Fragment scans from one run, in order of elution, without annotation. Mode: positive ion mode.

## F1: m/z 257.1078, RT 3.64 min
++++ (50-100%) at m/z 138.034 179.004 205.019 249.046.
+++ (20-50%) at m/z 116.966 147.042 160.048 160.993 231.036.
++ (5-20%) at m/z 132.959 134.977 148.035 176.987 181.052 182.060 203.005 204.011 222.024.

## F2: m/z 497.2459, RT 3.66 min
++++ (50-100%) at m/z 495.252.
+++ (20-50%) at m/z 497.248.
++ (5-20%) at m/z 437.243 438.245.
+ (0-5%) at m/z 120.084.

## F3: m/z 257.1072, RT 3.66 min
++++ (50-100%) at m/z 116.966 138.035 176.987 179.002 205.020 231.031.
+++ (20-50%) at m/z 114.950 125.029 147.040 158.978 160.047 160.992 163.029 167.037 203.029 223.030 249.044 250.047.

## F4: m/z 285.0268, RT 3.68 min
++++ (50-100%) at m/z 108.047 156.014.
++ (5-20%) at m/z 92.052 109.050 130.019 157.016.
+ (0-5%) at m/z 132.016 158.010 184.079.

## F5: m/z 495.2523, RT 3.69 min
++++ (50-100%) at m/z 495.252.
+++ (20-50%) at m/z 437.244.
+ (0-5%) at m/z 120.084 438.246 439.253.

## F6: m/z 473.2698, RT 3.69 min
++++ (50-100%) at m/z 133.089.
+++ (20-50%) at m/z 103.041 177.115.
++ (5-20%) at m/z 129.106 131.072 136.076 147.066 163.098 175.099 199.184 215.145 219.127 221.144 229.119 252.125 265.172 327.209 459.289.

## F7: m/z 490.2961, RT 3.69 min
++++ (50-100%) at m/z 103.042.
+++ (20-50%) at m/z 133.089 177.115.
++ (5-20%) at m/z 120.083 121.088 131.073 134.092 147.068 156.014 163.100 175.101 191.096 201.121 207.127 235.124 287.024 289.125 473.264.

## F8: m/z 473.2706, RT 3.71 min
++++ (50-100%) at m/z 103.041 133.089 177.114.
+++ (20-50%) at m/z 203.107 221.140.
++ (5-20%) at m/z 104.046 129.107 136.078 164.077 231.099 236.093 247.091 252.130 266.139 320.146 346.136 350.159 459.286.

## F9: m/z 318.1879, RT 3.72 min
++++ (50-100%) at m/z 144.084 159.094 188.074.
+++ (20-50%) at m/z 130.067 132.083 146.062 164.072 170.063.
++ (5-20%) at m/z 117.056 118.066 120.086 130.088 136.077 142.070 147.069 160.098 189.077 240.126.

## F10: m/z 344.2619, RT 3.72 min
++++ (50-100%) at m/z 185.168.
++ (5-20%) at m/z 120.079 132.104 146.062 147.048 180.105 183.149 186.172 213.164 231.173 245.189 253.093.
+ (0-5%) at m/z 157.175 166.052 199.184 213.090 229.162 247.130.

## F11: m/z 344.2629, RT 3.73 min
++++ (50-100%) at m/z 185.168.
++ (5-20%) at m/z 120.084 132.103 146.063 186.171 199.185 213.162 231.177 239.073 245.191 267.072.
+ (0-5%) at m/z 145.065 161.067 163.038 165.106 183.153 241.085 289.077.

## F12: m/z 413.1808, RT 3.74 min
++++ (50-100%) at m/z 190.090 291.104.
+++ (20-50%) at m/z 245.097.
++ (5-20%) at m/z 115.058 130.068 132.085 133.069 144.084 146.100 164.073 172.080 191.094 216.068 217.102 235.113 246.099 261.128 292.108.

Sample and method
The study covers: Homo sapiens, Rattus norvegicus
Mass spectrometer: maXis
Preparation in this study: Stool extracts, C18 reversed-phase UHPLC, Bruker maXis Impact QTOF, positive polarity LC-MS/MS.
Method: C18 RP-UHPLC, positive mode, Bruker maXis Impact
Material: stool
Title: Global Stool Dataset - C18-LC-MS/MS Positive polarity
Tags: Stool
Accession: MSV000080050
